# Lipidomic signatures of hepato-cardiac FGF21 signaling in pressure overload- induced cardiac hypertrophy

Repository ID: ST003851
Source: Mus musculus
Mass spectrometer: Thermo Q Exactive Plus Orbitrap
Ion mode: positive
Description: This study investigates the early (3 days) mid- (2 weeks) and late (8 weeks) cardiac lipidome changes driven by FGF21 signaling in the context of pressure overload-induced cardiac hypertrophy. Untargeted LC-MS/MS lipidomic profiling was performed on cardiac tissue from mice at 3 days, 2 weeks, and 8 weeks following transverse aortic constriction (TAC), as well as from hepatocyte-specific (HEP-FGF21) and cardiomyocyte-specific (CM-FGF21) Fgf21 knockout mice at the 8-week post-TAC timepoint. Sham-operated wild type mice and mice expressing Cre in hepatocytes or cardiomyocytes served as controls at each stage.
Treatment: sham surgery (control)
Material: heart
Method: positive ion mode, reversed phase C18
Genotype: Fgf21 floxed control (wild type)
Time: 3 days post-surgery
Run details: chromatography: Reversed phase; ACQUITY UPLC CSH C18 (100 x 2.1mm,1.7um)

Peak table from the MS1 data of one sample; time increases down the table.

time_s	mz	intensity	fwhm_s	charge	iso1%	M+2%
1018	1079.977	5.2e5	8	1	66	-
1018	832.811	4.7e5	5	-	-	-
1018	952.869	2.1e5	12	1	66	-
1018	1015.866	9.7e4	14	-	-	-
1019	998.911	1.5e6	7	1	70	-
1019	920.864	1.3e6	8	1	61	-
1019	1095.002	2.8e5	22	-	-	-
1019	977.851	1.9e5	5	-	-	-
1019	951.835	1.7e5	5	-	-	-
1019	1133.020	1.1e5	14	1	92	-
1019	219.138	7.7e4	10	-	-	-
1020	864.838	1.1e6	5	1	58	-
1020	942.885	8.5e5	7	1	60	-
1020	958.916	4.5e5	5	-	-	-
1020	894.848	4.1e5	7	1	55	-
1020	960.930	2.4e5	5	-	-	-
1020	1000.962	2.3e5	6	-	-	-
1020	1026.978	1.5e5	9	-	-	-
1022	916.869	1.5e6	7	1	62	-
1022	890.853	1.3e6	7	1	59	18
1022	1037.929	9.8e5	12	-	-	-
1022	1018.915	4.8e5	8	1	68	-
1022	932.901	4.2e5	5	1	62	-
1022	1121.019	2.1e5	10	1	76	-
1022	617.586	1.8e5	5	-	-	-
1022	1108.008	1.7e5	10	-	-	-
1023	992.900	1.3e6	5	1	70	-
1023	1062.977	1.9e5	5	1	84	-
1023	624.641	1.6e5	151	-	-	-
1023	652.672	1.4e5	153	-	-	-
1025	1056.988	2.1e6	7	1	74	-
1025	1071.004	1.8e6	8	1	70	27
1025	966.885	1.1e6	5	1	69	-
1025	987.891	5.9e5	5	1	41	-
1025	991.866	5.4e5	8	1	80	-
1025	1022.910	4.6e5	4	-	-	-
1025	1008.932	2.9e5	5	-	-	-
1025	1029.938	1.7e5	5	-	-	-
1025	1057.968	9.3e4	5	-	-	-
1025	384.347	7.4e4	114	-	-	-
1025	1044.988	1.8e6	5	1	67	24
1025	1054.973	1.3e6	5	1	74	-
1025	1083.004	8.4e5	6	1	80	-
1025	1097.020	7.5e5	5	1	80	-
1025	965.851	5.4e5	5	1	78	30
1025	1017.882	2.4e5	5	1	82	-
1025	1084.983	1.0e5	5	-	-	-
1025	788.617	7.5e4	74	-	-	-
1027	976.927	1.2e6	4	1	65	29
1027	1018.973	7.9e5	4	1	69	-
1027	1020.931	2.8e5	4	1	72	-
1027	935.861	2.0e5	12	-	-	-
1027	1109.018	1.2e5	19	-	-	-
1028	908.864	1.3e6	4	1	60	-
1028	994.916	9.5e5	5	1	73	25
1028	1038.942	5.1e5	10	1	74	-
1028	950.911	3.8e5	4	-	-	-
1028	992.958	2.6e5	4	-	-	-
1028	1036.962	2.6e5	6	1	87	-
1028	1064.992	2.0e5	6	-	-	-
1028	1088.957	1.3e5	7	-	-	-
1030	968.901	8.0e5	4	1	70	-
1030	1010.948	2.6e5	4	-	-	-
1030	1052.993	1.5e5	4	-	-	-
1030	834.827	2.9e5	7	1	53	-
1030	860.843	2.4e5	6	1	67	-
1030	886.859	1.5e5	5	1	67	-
1031	1026.943	3.3e5	5	-	-	-
1031	979.867	1.0e5	5	-	-	-
1031	1090.973	1.0e5	8	1	87	-
1033	974.911	1.5e6	6	1	71	-
1033	1127.062	3.6e5	4	1	92	-
1033	645.618	1.4e5	4	-	-	-
1034	1000.927	1.2e6	8	1	70	-
1034	918.885	7.8e5	7	1	68	20
1034	948.896	7.1e5	6	1	69	-
1034	970.916	4.3e5	5	1	68	-
1034	619.603	3.3e5	4	-	-	-
1034	960.933	3.1e5	5	1	61	-
1034	922.880	2.8e5	6	1	56	-
1034	1028.995	1.9e5	4	-	-	-
1034	1002.979	1.8e5	5	1	78	-
1034	1012.962	1.5e5	6	-	-	-
1034	944.901	8.3e5	5	1	68	24
1034	892.870	7.4e5	5	1	59	-
1034	986.948	3.2e5	5	1	67	-
1034	934.917	3.2e5	4	-	-	-
1034	1064.958	3.0e5	9	-	-	-
1034	962.946	2.0e5	4	-	-	-
1034	1014.978	1.8e5	4	-	-	-
1037	1056.990	1.1e6	8	1	78	-
1037	1085.021	7.0e5	8	1	72	-
1037	1099.037	6.5e5	8	1	77	29
1037	1020.932	3.2e5	3	-	-	-
1037	1019.898	2.2e5	6	1	73	-
1037	964.905	1.3e5	5	1	80	-
1038	1040.958	8.2e5	5	1	78	-
1038	994.917	3.3e5	5	-	-	-
1038	1083.006	3.0e5	5	1	78	-
1038	1111.036	1.9e5	7	-	-	-
